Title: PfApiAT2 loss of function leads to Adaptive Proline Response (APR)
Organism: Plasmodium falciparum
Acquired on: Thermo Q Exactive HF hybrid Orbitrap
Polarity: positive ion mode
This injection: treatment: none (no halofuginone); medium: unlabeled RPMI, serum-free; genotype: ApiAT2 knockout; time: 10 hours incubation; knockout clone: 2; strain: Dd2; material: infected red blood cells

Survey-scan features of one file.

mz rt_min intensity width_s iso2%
549.917 5.57 3.9e5 4 -
82.951 5.57 3.3e5 3 -
601.519 5.57 2.7e5 3 -
79.836 5.58 8.3e5 1 -
730.537 5.59 1.0e6 4 -
549.416 5.59 5.8e5 4 -
79.611 5.59 3.6e5 4 -
732.552 5.59 1.5e6 4 11
79.948 5.59 4.2e5 2 -
244.079 5.59 2.9e5 14 -
98.512 5.59 2.8e5 3 -
728.521 5.60 5.0e5 4 -
136.062 5.61 1.2e6 3 -
79.836 5.61 1.2e6 3 -
79.835 5.61 4.6e5 3 -
575.503 5.61 4.5e5 3 -
577.519 5.62 8.4e5 3 11
79.612 5.62 7.8e5 3 -
118.065 5.62 6.6e5 1 -
79.948 5.62 4.7e5 2 -
79.724 5.62 3.0e5 3 -
712.489 5.62 4.5e5 6 -
704.521 5.62 1.9e6 4 10
491.810 5.62 6.8e5 5 -
79.388 5.62 4.3e5 3 -
102.128 5.63 8.2e5 6 -
214.085 5.63 6.1e5 3 -
136.062 5.64 1.5e6 2 -
702.506 5.64 6.2e5 3 -
108.081 5.64 4.6e5 16 -
491.308 5.65 1.2e6 4 -
344.227 5.65 5.0e5 8 -
688.490 5.65 2.0e6 2 -
686.474 5.65 1.5e6 3 -
535.400 5.65 6.8e5 3 -
661.410 5.65 6.7e5 4 -
581.308 5.65 5.3e5 2 -
700.490 5.65 5.1e5 3 -
599.319 5.65 4.9e5 2 -
732.515 5.65 4.6e5 3 -
360.362 5.65 3.9e5 3 -
214.080 5.65 3.4e5 15 -
76.722 5.65 3.2e5 3 -
676.489 5.65 3.2e5 3 -
549.488 5.65 3.1e5 3 -
338.341 5.67 4.5e5 1 -
384.114 5.67 4.0e5 8 -
102.128 5.68 1.0e6 3 -
662.475 5.68 6.4e5 3 -
730.500 5.68 2.9e5 3 -
614.180 5.68 9.8e5 9 -
337.273 5.68 8.3e5 3 -
118.065 5.68 7.4e5 4 -
205.068 5.68 4.6e5 9 -
754.535 5.68 3.5e5 5 -
328.321 5.69 4.3e5 4 -
102.128 5.70 1.1e6 2 -
362.341 5.70 3.8e5 4 -
784.510 5.70 6.2e5 6 -
786.526 5.71 1.2e6 5 -
298.346 5.71 4.1e5 4 -
146.081 5.71 3.1e5 17 -
182.985 5.71 2.9e6 1 -
788.542 5.71 2.9e6 5 -
141.958 5.71 2.6e6 1 -
159.969 5.71 9.7e5 1 -
172.956 5.71 9.2e5 1 -
131.930 5.71 6.9e5 1 -
113.964 5.71 4.1e5 1 -
758.566 5.71 4.0e5 3 -
184.985 5.71 4.0e5 1 -
174.953 5.71 3.8e5 2 -
760.582 5.71 3.4e5 4 -
603.534 5.71 2.7e5 5 -
314.305 5.72 5.2e5 4 -
114.092 5.72 3.3e5 46 -
587.366 5.73 2.2e6 4 -
571.428 5.73 1.4e6 4 -
789.545 5.73 1.3e6 6 -
790.556 5.73 1.1e6 6 12
256.299 5.73 4.1e5 4 -
368.424 5.73 1.3e6 6 -
348.289 5.73 8.8e5 5 -
152.056 5.74 1.2e6 1 -
583.324 5.74 9.0e5 3 -
732.552 5.74 2.1e6 3 13
730.537 5.74 7.7e5 3 -
762.526 5.75 7.8e5 5 11
83.576 5.75 6.1e5 4 -
137.046 5.75 4.6e5 2 -
615.180 5.75 1.1e6 7 -
581.308 5.75 3.4e5 3 -
286.310 5.75 1.4e6 5 -
760.510 5.75 4.7e5 5 -
369.427 5.75 3.3e5 6 -
223.988 5.75 3.0e5 8 -
182.985 5.76 2.8e6 2 14
141.958 5.76 2.5e6 2 -
697.210 5.76 1.4e6 3 40
159.969 5.76 9.7e5 1 -
172.956 5.76 8.9e5 1 -
131.930 5.76 6.1e5 1 -
110.020 5.76 4.9e5 2 -
98.984 5.76 8.4e5 5 -
152.056 5.76 6.7e5 1 -
98.512 5.76 5.7e5 2 -
137.046 5.76 5.5e5 1 -
113.964 5.76 4.2e5 1 -
147.076 5.77 1.5e6 9 -
270.315 5.77 1.3e6 5 -
244.263 5.77 4.5e5 5 -
104.107 5.77 3.7e5 1 -
626.367 5.77 3.3e5 8 -
287.313 5.77 2.7e5 5 -
350.305 5.77 4.8e5 10 -
211.109 5.78 4.7e5 3 -
155.047 5.78 3.9e5 4 -
118.065 5.79 8.5e5 6 -
683.422 5.79 5.8e5 4 -
513.321 5.79 1.8e6 5 -
316.320 5.80 1.7e6 6 -
557.412 5.80 8.4e5 4 -
326.377 5.80 6.5e5 5 -
340.393 5.80 3.3e5 5 -
130.159 5.80 1.1e6 1 -
555.292 5.80 4.5e5 3 -
147.076 5.81 1.6e6 2 -
514.325 5.81 4.4e5 4 -
75.100 5.81 3.9e5 18 -
102.128 5.83 1.2e6 3 -
330.300 5.83 6.7e5 6 -
131.162 5.83 5.5e5 1 -
312.362 5.83 4.6e5 6 -
636.422 5.84 1.1e6 3 8
200.237 5.84 9.8e5 5 -
330.336 5.84 9.0e5 6 -
214.100 5.84 2.8e5 6 -
124.087 5.85 1.5e6 15 -
102.128 5.85 1.2e6 2 -
152.056 5.85 8.4e5 1 -
298.346 5.85 4.7e5 7 -
137.046 5.85 4.7e5 1 -
302.305 5.86 3.2e6 8 -
593.441 5.86 1.6e6 4 -
131.162 5.86 1.3e6 2 -
289.292 5.87 1.6e6 6 -
609.377 5.87 1.7e6 4 -
593.943 5.87 1.1e6 4 -
634.407 5.87 7.8e5 3 -
402.393 5.88 4.3e5 7 -
622.406 5.88 2.9e5 4 -
388.253 5.88 8.5e5 7 -
231.251 5.88 3.2e5 6 -
348.289 5.89 1.1e6 5 -
130.154 5.90 2.9e5 4 -
131.162 5.90 2.9e6 1 -
608.392 5.90 1.8e6 4 8
152.056 5.90 6.4e5 1 -
137.046 5.90 3.4e5 2 -
705.435 5.91 4.1e5 4 -
230.247 5.92 1.7e6 7 -
409.409 5.92 1.2e6 5 -
393.209 5.92 5.1e5 5 -
114.092 5.92 3.6e5 6 -
670.394 5.92 3.4e5 8 -
579.426 5.92 9.4e5 3 -
231.170 5.92 3.2e5 8 -
187.221 5.93 3.3e5 3 -
190.992 5.93 3.2e5 31 -
187.218 5.93 9.2e5 7 -
86.096 5.93 5.0e5 7 -
705.937 5.93 4.4e5 4 -
130.154 5.93 4.3e5 3 -
535.335 5.94 1.6e6 4 -
624.386 5.94 3.8e5 4 -
112.051 5.94 1.8e6 1 -
244.263 5.94 5.7e5 5 -
621.415 5.94 5.1e5 5 -
163.053 5.94 2.9e5 10 -
217.154 5.95 1.3e6 7 -
317.324 5.95 4.6e5 4 -
774.598 5.95 3.3e5 2 -
408.415 5.96 9.6e5 5 -
697.210 5.96 8.6e5 1 -
137.046 5.96 8.1e5 1 -
594.376 5.96 4.1e5 3 -
699.206 5.96 2.9e5 2 -
112.051 5.97 3.1e6 1 -
186.205 5.97 3.4e5 7 -
558.318 5.97 9.9e5 3 -
200.201 5.97 4.2e5 13 -
367.237 5.97 2.9e5 5 -
137.046 5.97 5.0e5 1 -
107.070 5.97 3.6e5 96 -
615.454 5.98 1.9e6 3 -
186.215 5.98 1.4e6 2 -
746.568 5.98 1.4e6 3 14
114.092 5.98 3.2e5 3 -
744.552 5.99 4.0e5 2 -
557.306 5.99 3.6e5 3 -
